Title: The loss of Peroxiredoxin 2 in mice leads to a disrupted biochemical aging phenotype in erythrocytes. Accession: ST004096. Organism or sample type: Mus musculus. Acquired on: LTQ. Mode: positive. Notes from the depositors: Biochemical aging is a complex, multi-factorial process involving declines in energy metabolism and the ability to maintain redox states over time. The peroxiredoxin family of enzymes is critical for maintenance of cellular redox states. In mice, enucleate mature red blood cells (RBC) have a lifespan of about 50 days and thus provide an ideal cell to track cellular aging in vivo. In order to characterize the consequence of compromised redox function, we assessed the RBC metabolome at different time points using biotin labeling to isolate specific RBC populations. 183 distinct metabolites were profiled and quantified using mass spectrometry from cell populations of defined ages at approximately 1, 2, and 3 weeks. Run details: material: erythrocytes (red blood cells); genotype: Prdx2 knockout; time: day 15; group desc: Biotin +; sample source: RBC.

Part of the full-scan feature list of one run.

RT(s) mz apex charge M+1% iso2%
316 863.0 2.1e5 1 58 -
316 445.3 1.4e5 1 34 -
316 774.4 1.3e5 1 39 21
316 440.0 9.2e4 - - -
316 862.4 1.2e5 - - -
316 439.3 9.0e4 - - -
316 436.7 8.2e4 - - -
316 272.1 7.1e4 - - -
316 438.4 6.5e4 - - -
317 419.1 1.1e6 - - -
317 329.9 8.8e5 1 17 -
317 859.0 4.1e5 1 48 23
317 441.3 3.1e5 1 30 -
317 322.3 2.4e5 - - -
317 752.8 2.1e5 1 27 13
317 313.1 1.7e5 1 36 -
317 857.3 1.7e5 - - -
317 335.2 1.6e5 - - -
317 372.0 1.1e5 1 36 -
317 834.5 1.0e5 - - -
317 336.4 8.2e4 - - -
317 751.5 7.6e4 - - -
317 856.4 6.6e4 - - -
317 853.7 1.9e5 1 47 -
317 477.9 1.9e5 1 37 -
317 747.3 1.0e5 1 67 -
317 450.1 7.1e4 - - -
317 435.5 4.5e5 - - -
317 858.4 2.3e5 - - -
317 853.1 1.6e5 - - -
317 852.3 9.5e4 - - -
317 273.2 7.7e4 - - -
318 279.0 7.1e5 1 18 -
318 420.1 2.9e5 1 24 -
318 301.2 1.7e5 - - -
318 718.9 1.4e5 1 49 -
318 337.9 1.2e5 - - -
318 434.4 1.1e5 - - -
318 834.8 8.9e4 1 82 -
318 227.2 6.3e4 - - -
318 728.9 6.7e4 - - -
318 274.0 4.0e5 1 16 -
318 399.2 2.0e5 - - -
318 257.2 1.5e5 - - -
318 311.3 1.2e5 1 29 -
318 386.2 7.9e4 - - -
321 376.1 1.4e5 - - -
321 400.2 3.0e5 - - -
321 405.3 1.3e5 1 39 -
321 811.5 1.1e5 - - -
321 381.2 8.4e4 - - -
321 756.5 7.4e4 - - -
321 290.1 2.3e5 1 23 20
322 396.1 6.9e5 1 27 7
322 102.2 3.1e5 1 11 6
322 401.3 2.1e5 1 32 24
322 391.1 1.2e5 - - -
322 411.3 1.1e5 - - -
322 300.2 6.9e4 - - -
322 344.1 8.8e4 - - -
322 551.8 7.4e4 - - -
323 304.1 2.2e5 1 32 -
323 782.4 1.8e5 1 51 28
323 380.0 1.7e5 - - -
323 394.5 1.7e5 - - -
323 302.2 8.3e4 - - -
323 288.1 8.1e4 - - -
323 385.3 7.0e4 - - -
323 382.2 6.9e4 - - -
323 805.5 6.7e4 - - -
323 303.4 6.2e4 - - -
323 520.1 2.7e5 1 26 12
324 804.5 8.8e4 - - -
324 264.1 7.1e4 - - -
324 214.3 2.2e5 1 17 7
324 812.5 1.3e5 - - -
324 348.1 9.1e4 - - -
324 740.3 8.0e4 1 58 -
325 352.1 1.9e5 - - -
325 418.5 8.1e4 - - -
325 472.1 4.7e5 1 32 7
325 477.4 1.9e5 - - -
325 410.3 7.2e4 - - -
325 380.1 2.6e5 1 28 -
325 444.1 1.4e5 - - -
325 568.3 7.2e4 1 59 -
326 526.1 1.2e6 1 30 -
326 548.3 1.9e5 1 32 -
326 544.3 3.2e5 1 31 -
326 470.2 2.6e5 1 34 -
326 566.3 8.5e4 1 38 -
326 438.3 6.2e4 - - -
327 502.1 1.9e6 1 27 7
327 524.3 2.8e5 1 43 -
327 520.3 4.7e5 1 35 -
327 542.3 1.8e5 - - -
327 478.1 1.7e5 1 32 18
327 654.0 1.0e5 - - -
327 431.4 8.6e4 1 44 -
327 379.2 7.7e4 - - -
327 365.3 6.2e4 - - -
328 426.1 3.1e5 - - -
328 427.2 1.5e5 - - -
328 678.4 9.8e4 1 62 -
328 414.1 6.8e5 1 23 7
328 458.2 6.4e5 1 23 -
328 382.2 2.8e5 - - -
328 463.3 2.4e5 1 35 -
328 528.2 2.3e5 1 38 22
328 546.3 1.6e5 1 35 -
328 590.4 1.4e5 1 35 15
328 318.1 1.0e5 - - -
328 507.4 9.8e4 1 38 24
328 814.5 7.7e4 - - -
328 551.4 7.5e4 - - -
328 424.2 7.3e4 - - -
328 635.4 1.2e5 1 24 -
328 412.0 7.4e4 - - -
329 307.0 1.4e6 1 23 3
329 323.6 5.2e5 - - -
329 365.8 3.8e5 - - -
329 329.2 3.0e5 - - -
329 634.5 1.5e5 - - -
329 370.1 1.3e5 1 28 -
329 367.2 8.5e4 - - -
329 469.5 6.9e4 - - -
329 470.2 5.0e5 1 27 -
329 475.3 8.1e4 - - -
329 746.5 7.8e4 1 53 25
329 790.3 6.7e4 - - -
330 504.3 1.2e5 1 44 -
330 830.6 1.1e5 - - -
330 837.6 9.4e4 1 50 -
330 850.4 6.2e4 1 66 -
330 828.6 2.0e5 1 57 -
330 815.5 1.8e5 - - -
330 500.1 6.7e4 - - -
330 794.5 6.5e4 1 70 -
330 320.1 6.4e4 - - -
330 303.2 6.2e4 - - -
330 722.2 1.1e5 1 61 -
330 302.0 9.1e4 - - -
330 361.4 7.2e4 - - -
330 161.0 7.0e4 - - -
331 496.3 6.4e5 1 32 7
331 428.1 5.2e5 1 26 7
331 518.3 2.2e5 1 27 -
331 425.4 1.6e5 - - -
331 420.2 1.6e5 1 23 -
331 363.1 9.5e4 - - -
331 472.2 6.7e4 1 48 -
331 454.1 2.6e5 1 28 -
331 680.0 1.8e5 - - -
331 663.4 1.8e5 1 50 -
331 433.4 1.0e5 - - -
331 476.3 6.3e4 - - -
332 362.0 3.4e5 - - -
332 345.1 8.8e4 - - -
332 394.4 8.6e4 - - -
332 480.2 5.2e5 1 29 7
332 522.3 1.5e5 1 26 14
332 552.4 1.4e5 1 23 9
332 681.1 1.1e5 - - -
332 332.2 7.7e4 - - -
332 544.3 6.6e4 1 22 -
333 756.5 2.2e6 1 42 12
333 530.2 7.6e5 1 25 7
333 816.5 1.3e5 1 37 -
333 832.4 1.2e5 - - -
333 356.2 1.1e5 1 36 18
333 768.3 1.0e5 1 57 -
333 502.3 1.0e5 - - -
333 810.5 7.5e4 - - -
333 469.4 6.6e4 - - -
333 496.3 4.9e5 1 26 -
333 464.1 2.1e5 1 32 18
333 518.4 1.4e5 - - -
334 734.5 1.8e6 1 40 11
334 442.1 7.5e5 1 35 5
334 447.4 1.0e5 - - -
334 792.4 6.2e4 - - -
337 703.4 3.3e5 1 43 13
337 806.4 1.4e5 1 50 -
337 731.5 1.1e5 - - -
337 725.6 8.6e4 1 43 13
337 764.3 7.2e4 1 52 -
338 723.6 6.7e4 1 47 -
338 456.2 9.3e6 1 28 4
338 461.4 1.1e6 1 33 7
338 439.2 2.7e5 1 40 -
338 497.9 2.6e5 1 29 6
340 330.1 2.0e5 1 19 9
340 394.5 1.1e5 - - -
340 752.6 1.1e5 1 28 -
342 732.5 6.6e4 - - -
342 760.5 2.0e6 1 43 11
342 782.5 1.3e6 1 48 13
342 453.2 6.9e4 - - -
342 754.5 6.8e4 1 59 -
343 470.2 1.3e6 1 25 5
